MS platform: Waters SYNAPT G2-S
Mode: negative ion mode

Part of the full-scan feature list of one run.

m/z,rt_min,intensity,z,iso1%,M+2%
330.138,6.84,2.5e3,-,-,-
328.123,6.84,2.3e3,-,-,-
281.046,6.84,1.9e3,-,-,-
162.023,6.84,1.4e3,-,-,-
454.156,6.84,1.4e3,-,-,-
487.198,6.84,5.3e2,-,-,-
291.037,6.84,5.3e2,-,-,-
301.082,6.84,4.6e2,-,-,-
289.022,6.86,2.9e3,1,10,-
269.176,6.86,1.6e3,-,-,-
327.092,6.86,9.2e2,-,-,-
467.193,6.86,8.5e2,-,-,-
348.185,6.86,5.5e2,-,-,-
293.105,6.86,3.6e2,-,-,-
228.010,6.86,3.2e2,-,-,-
347.165,6.87,2.6e3,1,18,-
541.267,6.87,1.4e3,-,-,-
294.133,6.87,1.2e3,-,-,-
231.033,6.87,9.1e2,-,-,-
251.096,6.87,7.7e2,-,-,-
169.123,6.87,7.6e2,-,-,-
457.210,6.87,6.1e2,-,-,-
449.224,6.87,6.0e2,-,-,-
411.167,6.87,5.0e2,-,-,-
141.972,6.87,4.2e2,-,-,-
526.288,6.87,3.5e2,-,-,-
267.090,6.87,3.3e2,-,-,-
429.251,6.89,3.0e3,1,28,-
547.241,6.89,2.6e3,-,-,-
292.117,6.89,2.6e3,-,-,-
331.177,6.89,2.3e3,-,-,-
201.113,6.89,8.2e2,-,-,-
277.145,6.89,5.9e2,-,-,-
294.173,6.89,5.5e2,-,-,-
427.234,6.89,4.4e2,-,-,-
363.019,6.91,4.6e3,1,16,-
239.166,6.91,2.3e3,-,-,-
300.126,6.91,2.1e3,-,-,-
327.219,6.91,2.0e3,-,-,-
283.062,6.91,1.2e3,-,-,-
